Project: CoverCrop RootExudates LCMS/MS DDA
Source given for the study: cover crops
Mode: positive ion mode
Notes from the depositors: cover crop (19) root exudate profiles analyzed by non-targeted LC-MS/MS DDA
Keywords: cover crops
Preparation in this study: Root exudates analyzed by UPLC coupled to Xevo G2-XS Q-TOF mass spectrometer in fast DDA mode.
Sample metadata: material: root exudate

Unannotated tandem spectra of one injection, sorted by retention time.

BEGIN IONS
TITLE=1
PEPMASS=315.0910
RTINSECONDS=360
212.1986 999
164.1100 201
213.1977 198
270.1885 163
298.1776 158
212.2154 157
95.0865 138
155.1478 136
279.1187 108
136.0780 104
300.0585 95
147.0793 72
242.0528 64
202.1637 60
211.1280 58
228.1418 58
96.0915 57
156.1655 57
END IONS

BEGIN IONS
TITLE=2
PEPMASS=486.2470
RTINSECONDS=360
319.1403 999
336.2462 746
321.1490 690
450.1945 690
451.2072 690
428.1522 662
END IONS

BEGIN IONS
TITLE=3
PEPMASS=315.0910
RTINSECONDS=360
212.2010 999
212.2156 181
107.0514 164
298.2166 141
200.1462 112
270.1888 108
275.1758 108
95.0904 107
107.0956 94
213.1361 92
229.1520 91
252.1510 89
213.2050 85
155.1451 84
196.1755 84
256.1489 82
67.0550 73
226.1308 73
END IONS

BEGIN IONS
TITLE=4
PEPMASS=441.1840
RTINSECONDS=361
267.1207 999
197.0785 845
211.0938 756
253.1011 363
245.1415 350
267.1371 164
253.1171 147
231.1281 111
171.0996 82
212.1000 82
171.1097 75
198.0836 57
157.0897 51
246.1426 45
268.1257 41
112.1124 41
END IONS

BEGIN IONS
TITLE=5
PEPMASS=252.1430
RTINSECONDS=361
237.1532 999
236.1441 776
223.1412 254
222.1284 191
238.1563 162
195.1067 87
208.1241 73
170.1042 72
210.1241 67
208.1073 58
224.1430 49
182.0986 48
184.1111 44
105.0688 42
121.1117 39
190.7906 37
222.1169 37
196.1185 33
END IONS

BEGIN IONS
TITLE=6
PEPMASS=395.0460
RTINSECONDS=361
149.0229 999
229.0490 438
207.0627 415
207.0731 226
171.0069 206
208.0723 58
196.1745 54
247.0584 48
150.0253 47
150.0326 37
286.2068 34
196.1633 32
121.0264 30
END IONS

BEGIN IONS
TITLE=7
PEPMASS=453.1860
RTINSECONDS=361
209.0788 999
265.1072 88
267.1187 55
210.0806 46
171.0980 42
268.1293 34
265.0964 32
END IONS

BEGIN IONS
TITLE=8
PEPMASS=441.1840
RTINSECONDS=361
267.1184 999
211.0932 763
197.0788 743
253.1046 547
231.1252 170
245.1371 150
211.1063 136
157.0869 111
171.1004 87
268.1230 80
245.1497 77
268.1326 62
423.1957 54
171.1098 52
125.0976 43
245.1623 42
254.1084 39
END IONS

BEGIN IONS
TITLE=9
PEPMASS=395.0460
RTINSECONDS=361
149.0246 999
207.0679 560
229.0466 310
171.0066 173
196.1735 88
229.0601 81
230.0572 72
150.0236 42
208.0746 39
185.0630 38
247.0593 31
END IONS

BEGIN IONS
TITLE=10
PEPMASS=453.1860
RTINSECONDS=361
209.0797 999
265.1054 113
267.1211 103
210.0849 57
END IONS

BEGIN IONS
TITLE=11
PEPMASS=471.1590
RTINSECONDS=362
281.0995 999
299.1126 613
385.1461 434
367.1364 419
195.0647 345
213.0738 282
367.1505 92
282.1046 91
195.0802 51
300.1152 45
196.0665 42
368.1420 37
386.1601 34
END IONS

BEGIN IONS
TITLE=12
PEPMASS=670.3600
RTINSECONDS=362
482.3725 999
415.2097 935
222.1367 692
632.1829 692
596.8107 577
582.2566 526
647.3434 526
647.3206 474
641.8336 461
630.2618 448
445.2346 423
198.2232 384
612.9384 384
228.1386 372
498.2398 372
356.2097 359
165.0947 346
343.1187 346
END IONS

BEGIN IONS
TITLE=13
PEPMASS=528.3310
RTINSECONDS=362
428.3306 999
184.1303 773
336.2182 634
510.2896 416
156.1040 361
149.0344 295
240.1684 262
131.0697 258
153.0999 258
430.3288 256
410.2560 245
488.1321 229
245.1366 221
445.9818 216
410.1855 209
430.3470 208
184.0755 208
246.1612 208
END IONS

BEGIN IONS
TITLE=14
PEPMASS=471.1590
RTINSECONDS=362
281.0996 999
299.1105 650
367.1348 491
385.1489 478
195.0624 351
213.0750 220
368.1453 68
386.1535 66
282.1055 63
300.1110 42
282.0948 30
END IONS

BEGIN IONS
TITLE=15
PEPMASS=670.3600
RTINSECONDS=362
604.4800 999
585.1129 613
625.2402 445
114.0918 415
652.3477 386
558.4166 356
507.7404 346
465.2644 336
626.2531 336
603.7039 326
589.1002 317
416.0034 307
574.5464 307
350.1385 297
376.0577 297
545.0425 297
134.0361 287
431.6942 287
END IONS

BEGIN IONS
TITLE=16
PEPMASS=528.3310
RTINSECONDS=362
430.3407 999
428.3235 789
510.2929 789
446.2787 446
429.3327 333
446.3380 304
164.0444 300
268.1148 274
217.1250 270
430.3558 226
207.0732 189
258.1833 180
446.2969 180
156.1037 176
354.2312 171
446.2044 171
510.3454 171
429.3201 169
END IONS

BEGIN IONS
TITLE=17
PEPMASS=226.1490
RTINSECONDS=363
107.0872 999
121.1022 802
95.0897 768
93.0703 766
81.0714 716
79.0554 459
67.0553 364
107.0937 350
91.0580 337
83.0846 330
83.0914 320
91.0509 281
124.1136 262
77.0405 242
95.0844 238
210.1266 219
135.1161 210
69.0720 203
END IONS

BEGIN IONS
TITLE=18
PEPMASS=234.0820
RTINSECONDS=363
107.0476 999
135.0803 723
107.0547 688
117.0694 276
115.0591 230
115.0513 163
91.0540 158
135.0920 126
145.0624 125
129.0696 116
136.0879 112
130.0768 108
117.0740 94
105.0688 85
147.0802 84
153.0703 80
131.0868 77
141.0661 71
END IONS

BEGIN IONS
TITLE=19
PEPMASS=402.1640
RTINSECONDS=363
234.1133 999
135.0809 622
173.0969 601
331.2086 269
209.1185 261
135.0877 187
161.0965 158
147.0828 120
235.1165 105
174.0998 74
107.0483 71
210.1196 59
145.1009 51
235.1244 44
155.0894 37
216.1039 31
END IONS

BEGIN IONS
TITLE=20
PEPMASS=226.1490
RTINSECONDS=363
95.0857 999
79.0543 801
107.0846 770
91.0551 751
93.0711 734
121.1014 722
83.0852 719
124.1157 448
97.0633 430
81.0704 408
131.0864 375
180.1743 370
210.1262 314
97.1039 277
69.0682 229
156.1754 228
83.0501 225
111.0813 221
END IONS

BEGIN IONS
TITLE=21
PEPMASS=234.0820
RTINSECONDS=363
107.0495 999
135.0800 871
117.0697 225
115.0529 209
91.0578 198
128.0671 125
145.1019 101
117.0757 101
145.0639 99
158.0721 96
131.0484 90
133.0742 88
130.0744 87
103.0534 83
115.0596 82
155.0835 77
161.1052 69
166.0824 65
END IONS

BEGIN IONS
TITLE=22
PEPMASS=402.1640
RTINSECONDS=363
234.1132 999
135.0802 593
173.0981 538
209.1183 239
161.0963 187
331.2128 172
107.0501 86
174.0995 82
147.0782 69
235.1181 64
100.0383 58
145.1048 51
136.0825 39
147.0885 35
155.0858 35
END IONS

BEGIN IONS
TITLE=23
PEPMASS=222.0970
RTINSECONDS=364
207.1044 999
206.0952 256
208.1103 121
192.0812 69
165.0735 65
166.0799 62
220.1192 40
END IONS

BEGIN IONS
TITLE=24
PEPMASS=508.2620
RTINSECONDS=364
450.2199 999
81.0751 899
429.3388 770
END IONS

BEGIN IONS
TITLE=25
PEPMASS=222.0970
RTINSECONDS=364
207.1036 999
208.1081 112
206.0933 112
206.1018 77
165.0699 55
220.1076 52
192.0830 46
END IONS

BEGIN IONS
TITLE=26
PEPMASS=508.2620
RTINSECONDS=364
428.3209 999
306.1769 894
END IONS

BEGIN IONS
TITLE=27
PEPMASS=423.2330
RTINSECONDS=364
323.1805 999
324.1852 234
187.1384 144
341.2028 98
112.1191 50
153.1351 47
423.2302 47
341.1844 43
197.0727 42
149.0279 42
135.1235 41
105.0448 37
350.2964 37
214.9540 33
267.1568 31
END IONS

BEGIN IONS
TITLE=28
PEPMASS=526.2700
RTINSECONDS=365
346.3223 999
428.3267 380
446.3375 110
347.3238 109
429.3341 101
444.3229 65
447.3353 47
347.3385 47
508.3043 36
409.1783 31
END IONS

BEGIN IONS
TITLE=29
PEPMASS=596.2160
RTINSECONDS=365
149.0239 999
473.1509 402
281.1053 251
473.1289 220
474.1422 187
150.0246 122
281.0927 107
193.0606 101
193.0487 99
384.1349 79
568.7786 79
579.3201 75
587.9509 75
546.7925 74
468.2880 60
177.1077 52
133.0875 51
596.2224 51
END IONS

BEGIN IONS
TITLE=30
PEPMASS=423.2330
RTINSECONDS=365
323.1788 999
324.1868 218
423.2272 182
341.1994 170
187.1272 104
342.2151 74
197.0683 68
341.1893 63
364.1660 56
241.0933 51
95.0895 47
153.1344 46
205.1134 46
364.2048 45
152.0160 44
364.7787 44
363.2773 43
139.1108 42
END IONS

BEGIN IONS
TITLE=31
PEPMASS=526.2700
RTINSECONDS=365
346.3211 999
428.3282 309
347.3249 127
428.3440 125
446.3372 81
429.3411 67
429.3192 61
508.2770 51
409.1816 50
444.3258 44
413.1304 32
503.7074 31
END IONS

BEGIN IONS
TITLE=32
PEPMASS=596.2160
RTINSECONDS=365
149.0238 999
473.1553 423
89.0636 282
587.4244 159
281.1043 152
403.2494 145
533.2613 95
596.2216 93
281.1175 88
401.1923 80
473.1253 80
578.2992 80
182.9978 79
193.0495 77
251.0963 77
536.2474 75
237.0799 71
375.9983 70
END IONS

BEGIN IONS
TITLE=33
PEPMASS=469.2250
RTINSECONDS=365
451.3286 999
452.3441 864
223.0927 850
299.0659 837
397.0781 756
351.2165 715
387.2041 702
107.0879 580
295.0710 513
344.6727 513
367.2854 513
389.8274 513
441.2138 500
298.1580 486
257.1083 459
271.9937 432
371.1637 432
353.1395 419
END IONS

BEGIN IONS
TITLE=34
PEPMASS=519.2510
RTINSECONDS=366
481.0894 999
217.1070 170
133.0957 162
507.3710 154
446.8612 140
499.7155 138
319.1130 119
484.2264 111
407.0939 107
502.3429 103
302.2063 99
461.2612 97
113.0994 95
242.1006 95
281.0251 82
381.3160 82
256.0635 80
177.1188 78
END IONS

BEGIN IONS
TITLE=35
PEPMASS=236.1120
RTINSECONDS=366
221.1210 999
222.1198 157
154.0841 146
133.0677 96
105.0748 93
202.0861 84
107.0824 73
108.9615 73
183.0041 73
195.1079 72
190.0735 66
79.0557 62
124.0843 59
195.1624 59
150.9702 55
189.0679 55
204.0768 55
149.0216 53
END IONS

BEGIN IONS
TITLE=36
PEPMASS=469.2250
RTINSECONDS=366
351.2097 999
170.0940 927
380.2758 855
429.1529 830
238.1957 771
339.2678 662
126.0635 650
388.1630 614
143.9498 518
133.0862 493
428.2613 493
181.0501 470
301.9504 470
381.1516 470
451.1257 457
452.3384 445
408.1801 433
239.1476 397
END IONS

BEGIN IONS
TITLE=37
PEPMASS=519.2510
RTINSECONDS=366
226.2023 999
114.0921 787
217.1104 762
479.2586 662
359.2019 624
420.2981 624
329.1334 599
499.2145 587
499.7255 562
437.2685 549
147.1202 537
501.3396 450
408.9296 424
392.3036 412
460.1949 412
320.1838 400
470.2099 400
393.2127 387
END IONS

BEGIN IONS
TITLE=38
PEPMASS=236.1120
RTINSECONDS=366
221.1187 999
206.0983 354
91.0565 227
107.0848 203
79.0579 191
193.0520 183
220.1168 182
93.0536 175
82.9632 171
234.1207 171
160.0877 123
55.0556 119
176.1364 119
105.0767 115
141.0646 115
135.0801 111
173.1315 111
186.1371 107
END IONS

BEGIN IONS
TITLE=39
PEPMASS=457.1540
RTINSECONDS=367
227.0606 999
213.0454 871
269.0734 388
283.0939 339
411.1219 232
283.0814 188
327.0782 182
208.1048 169
242.0866 169
185.1727 166
439.1668 157
380.1011 138
209.0267 135
283.0721 135
327.1790 135
114.0947 132
335.0662 128
307.2118 125
END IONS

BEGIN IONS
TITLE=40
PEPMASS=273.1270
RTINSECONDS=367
137.0627 999
191.0839 630
133.1028 369
256.2080 366
110.0813 314
162.0639 277
255.1955 264
131.0928 256
256.1977 255
121.0696 249
129.0618 247
121.0631 234
255.1549 230
88.0775 222
273.1242 201
105.0715 201
191.0759 181
155.0889 159
END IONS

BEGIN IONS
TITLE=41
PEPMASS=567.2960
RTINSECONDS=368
430.3471 999
229.0491 986
178.1299 681
550.3335 579
133.0730 556
111.0789 442
416.3193 420
112.0521 409
469.2799 375
476.2258 363
229.0598 356
356.9992 352
527.1710 352
97.0582 340
240.1656 340
465.0428 340
470.3651 340
532.2125 340
END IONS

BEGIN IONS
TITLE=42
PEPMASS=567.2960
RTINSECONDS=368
229.0502 999
483.1823 999
143.0952 983
545.2860 937
373.1399 876
549.3789 814
402.7513 753
407.0967 676
527.2972 676
550.1655 676
119.9518 645
524.1134 645
508.2473 615
252.1266 553
467.1842 553
206.0991 538
499.7285 538
255.1864 492
END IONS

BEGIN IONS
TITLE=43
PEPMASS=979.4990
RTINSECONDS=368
979.4875 999
END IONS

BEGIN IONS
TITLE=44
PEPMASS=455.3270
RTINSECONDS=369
437.3416 999
425.3445 351
438.3470 259
189.1641 207
231.1758 165
419.3314 137
175.1488 130
147.1184 122
249.1872 111
119.0849 100
133.1015 85
203.1825 83
187.1507 75
213.1649 70
205.1602 69
177.1656 68
426.3474 68
233.1561 59
END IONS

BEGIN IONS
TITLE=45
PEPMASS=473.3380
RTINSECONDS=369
455.3547 999
231.1758 505
189.1638 377
437.3412 361
175.1478 313
233.1550 290
456.3578 267
133.1053 232
232.1817 165
213.1702 155
119.0877 149
161.1318 141
215.1483 141
299.2401 141
163.1465 137
175.1581 126
147.1137 123
203.1878 121
END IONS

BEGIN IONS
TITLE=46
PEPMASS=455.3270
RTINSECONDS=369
437.3416 999
425.3421 290
438.3482 288
175.1499 207
419.3348 179
231.1749 171
249.1859 157
205.1649 144
187.1526 110
426.3460 109
203.1801 97
135.1176 96
133.1022 91
147.1177 88
189.1626 86
425.3586 85
233.1561 79
159.1181 70
END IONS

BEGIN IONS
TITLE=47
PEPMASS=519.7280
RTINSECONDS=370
499.2374 999
481.0907 675
499.7385 658
500.2534 281
481.0723 267
497.2940 205
450.3087 164
396.8335 161
408.0988 138
376.1483 127
227.1764 117
362.0313 117
274.2209 109
393.7240 107
459.2036 105
85.0289 103
502.2761 101
381.2974 99
END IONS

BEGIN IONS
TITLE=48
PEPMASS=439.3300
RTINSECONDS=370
219.1813 999
119.0935 674
121.1008 659
201.1666 653
175.1552 535
169.0525 528
123.1201 476
109.0752 430
380.2262 430
219.1707 424
422.1649 424
378.2355 403
147.1177 396
95.0868 389
145.0221 389
403.2182 375
107.0841 354
215.1796 347
END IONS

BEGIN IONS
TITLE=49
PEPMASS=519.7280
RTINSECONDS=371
499.2358 999
480.0745 423
482.0912 418
481.0816 409
500.2309 366
481.0979 296
271.2215 278
283.1695 278
159.0874 263
463.0846 253
475.7929 253
225.0118 242
481.1112 236
265.1180 232
407.1570 232
227.1354 201
435.0675 201
99.0410 196
END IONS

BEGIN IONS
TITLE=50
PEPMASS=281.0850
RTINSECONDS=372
123.0908 999
129.0735 872
95.0865 760
81.0688 703
203.0537 675
131.0821 605
198.1263 591
264.1758 591
202.0519 563
70.0483 436
95.0041 422
157.0227 422
222.1199 394
91.0584 352
134.0867 352
187.1371 352
207.1059 346
105.0454 338
END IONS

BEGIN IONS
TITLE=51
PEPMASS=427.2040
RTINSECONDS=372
211.0885 999
211.1014 802
267.1219 682
212.1013 590
217.1396 513
239.1196 442
142.1194 408
314.2374 360
142.1268 292
107.0909 287
239.1300 274
103.0772 271
183.1003 182
240.1347 182
381.1254 182
229.0739 175
217.1527 173
139.0884 143
END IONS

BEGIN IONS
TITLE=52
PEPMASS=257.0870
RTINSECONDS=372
155.0866 999
91.0546 791
105.0365 559
141.0704 472
168.1007 389
128.0653 295
105.0692 282
171.0848 281
115.0558 246
159.0805 228
143.0867 204
183.1171 194
131.0870 189
228.1773 164
211.1143 154
129.0718 154
133.0651 147
184.1260 142
END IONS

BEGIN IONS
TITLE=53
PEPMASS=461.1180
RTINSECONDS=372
265.1085 999
207.0655 284
266.1179 71
247.0643 70
189.0559 59
266.1065 55
149.0289 38
END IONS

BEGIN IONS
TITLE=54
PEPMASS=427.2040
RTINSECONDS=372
211.0955 999
267.1312 270
217.1452 242
314.2323 234
267.1178 228
239.1292 183
391.2690 174
391.1779 144
410.2675 115
245.1400 113
183.0945 111
107.0800 106
239.1170 106
126.0978 104
217.1335 98
265.1802 93
377.6848 93
392.2897 89
END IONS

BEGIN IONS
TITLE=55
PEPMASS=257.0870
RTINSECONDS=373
91.0536 999
155.0849 677
128.0639 344
131.0833 332
168.0972 325
117.0713 322
155.0934 316
141.0700 316
131.0932 286
142.0781 278
105.0344 257
178.0766 247
183.1163 204
154.0789 193
105.0722 180
143.0829 171
153.0678 160
171.0826 147
END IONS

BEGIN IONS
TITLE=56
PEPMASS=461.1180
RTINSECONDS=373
265.1075 999
207.0657 196
266.1081 76
149.0268 69
266.1208 48
247.0545 42
END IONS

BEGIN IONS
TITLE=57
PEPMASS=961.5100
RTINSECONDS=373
441.3373 999
459.3468 404
442.3419 192
191.1809 177
599.3562 130
635.3795 107
460.3534 88
816.4503 86
477.3577 74
617.3682 71
815.4495 69
423.3360 65
600.3654 57
251.1633 50
653.3849 49
423.3163 39
305.0934 36
961.5020 33
END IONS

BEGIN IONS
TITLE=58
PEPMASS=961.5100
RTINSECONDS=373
441.3375 999
459.3472 318
442.3394 199
599.3588 173
191.1806 125
460.3538 101
635.3752 95
815.4370 77
423.3202 58
815.4648 49
617.3735 40
163.1483 39
305.0869 38
423.3370 38
636.3831 38
477.3556 34
653.3882 33
END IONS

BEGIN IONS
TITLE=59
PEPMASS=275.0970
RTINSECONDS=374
91.0532 999
183.1188 999
105.0328 679
211.1126 473
105.0385 349
142.0734 276
91.0581 261
117.0696 260
155.0883 260
106.0330 223
151.0799 216
105.0669 192
159.0799 189
182.1263 189
157.1021 173
141.0667 170
143.0836 170
123.0775 167
END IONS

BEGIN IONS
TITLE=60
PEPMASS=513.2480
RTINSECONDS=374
416.1052 999
496.2157 764
207.0645 720
409.0874 720
368.1511 617
453.2258 617
391.1227 573
254.1205 558
317.2086 529
389.8152 485
472.2234 485
308.1751 470
300.1724 455
308.1288 455
127.0789 441
215.1298 441
268.1208 426
355.8165 426
END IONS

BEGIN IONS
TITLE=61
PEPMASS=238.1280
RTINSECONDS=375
180.0812 999
223.1356 365
222.1277 176
181.0873 138
194.0966 129
224.1369 83
195.1071 55
223.1479 55
196.1138 53
182.0953 40
END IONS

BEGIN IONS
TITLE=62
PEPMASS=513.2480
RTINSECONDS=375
495.3195 999
289.0883 718
193.1015 635
248.0863 551
139.0835 532
418.2677 486
454.9630 486
470.3943 467
307.1153 430
505.8876 420
473.0900 392
115.0775 373
313.1473 373
256.0157 364
410.2051 364
111.0494 355
460.6967 345
121.0237 317
END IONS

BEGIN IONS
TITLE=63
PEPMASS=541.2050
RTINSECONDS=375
395.1828 999
395.1688 985
459.2305 868
353.1207 837
434.2299 837
409.1850 827
511.2648 775
411.2198 763
149.0136 659
262.1222 630
367.1486 599
229.0698 589
474.2710 578
491.2813 558
117.0578 547
523.1860 444
410.1845 403
259.1569 393
END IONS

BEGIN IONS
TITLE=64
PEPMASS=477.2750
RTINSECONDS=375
161.0282 999
233.0505 632
459.2440 462
228.1674 443
395.2819 443
207.0694 424
264.2256 415
160.0423 387
210.1540 387
396.1778 377
396.1992 349
437.1396 349
291.0756 339
392.1598 339
360.1375 330
207.0901 320
247.0650 311
231.1324 283
END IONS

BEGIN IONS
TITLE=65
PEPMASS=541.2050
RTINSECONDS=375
381.1515 999
168.1822 515
256.1395 464
455.1215 367
478.7899 329
264.2315 316
117.0573 309
308.1651 303
409.1721 303
427.1919 303
486.4508 303
395.1912 277
395.1640 271
512.2799 251
443.1692 245
340.1474 238
454.0460 232
387.0253 225
END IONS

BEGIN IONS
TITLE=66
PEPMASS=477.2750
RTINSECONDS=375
370.1247 999
135.1252 955
324.2121 855
423.1506 832
403.1856 677
114.0941 666
438.1551 544
156.1026 522
215.0587 488
207.0655 455
219.0749 455
149.0214 433
319.1452 422
435.2011 422
98.0978 400
118.0462 400
208.0833 377
395.1025 377
END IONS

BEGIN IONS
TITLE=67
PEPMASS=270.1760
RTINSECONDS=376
124.1123 999
152.1069 876
107.0855 235
125.0971 161
83.0863 154
79.0553 150
100.1128 145
97.1024 90
153.1111 71
125.1150 49
135.0805 47
224.2007 38
END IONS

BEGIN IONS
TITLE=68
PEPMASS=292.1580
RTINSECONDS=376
256.2157 999
173.1190 649
84.0848 579
97.0660 579
214.1653 579
141.0751 561
167.0005 526
218.1193 508
221.0958 508
96.0780 491
234.1551 473
159.0792 438
95.0498 421
105.0378 421
126.0902 421
161.1268 421
246.1564 421
258.0912 403
END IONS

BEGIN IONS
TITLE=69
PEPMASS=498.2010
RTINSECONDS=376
216.1043 999
248.1308 981
231.1074 500
216.1140 386
283.1302 344
182.0806 316
105.0343 291
265.1258 152
202.1299 128
498.1978 113
202.1220 100
217.1120 100
114.1010 94
178.0946 84
265.1164 78
276.1322 75
217.1037 74
351.1654 72
END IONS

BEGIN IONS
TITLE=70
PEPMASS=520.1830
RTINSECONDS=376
357.1372 999
492.2092 585
142.0460 504
292.1855 386
318.7648 313
503.2039 309
285.0974 276
476.1759 236
228.1905 231
253.0527 199
370.6742 199
415.1028 195
430.1472 179
295.1405 175
313.1158 175
493.2238 175
314.1395 167
408.2346 162
END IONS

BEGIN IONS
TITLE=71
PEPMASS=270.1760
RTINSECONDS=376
124.1122 999
152.1076 990
107.0867 280
79.0553 162
125.0971 155
83.0856 150
100.1127 130
97.1021 97
153.1104 72
142.1240 58
135.0811 41
125.1130 33
98.0985 31
END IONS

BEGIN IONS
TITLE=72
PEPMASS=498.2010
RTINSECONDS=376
216.1035 999
248.1356 522
231.0993 399
248.1233 218
283.1346 198
105.0356 197
202.1310 177
182.0792 155
283.1210 143
454.2210 136
498.1983 118
261.2397 105
303.1834 105
101.0703 104
232.1040 96
178.0842 93
174.0984 90
340.1404 90
END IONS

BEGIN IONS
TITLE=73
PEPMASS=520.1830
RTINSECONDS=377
492.2024 999
357.1360 915
357.1493 487
394.2599 462
114.0969 425
165.0921 425
418.3170 365
476.1716 352
503.1944 352
512.2125 322
266.1114 316
373.1490 310
493.2209 310
492.2226 308
256.1019 298
503.2906 292
339.1447 280
420.1386 261
END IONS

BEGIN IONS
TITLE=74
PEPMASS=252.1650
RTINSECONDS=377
124.1139 999
79.0547 314
125.0966 193
83.0864 166
107.0826 156
152.1033 147
107.0886 133
97.1012 113
152.1117 108
82.0663 93
79.0610 65
100.1104 61
125.1149 60
222.1277 60
77.0375 55
98.0961 54
55.0547 53
107.0948 52
END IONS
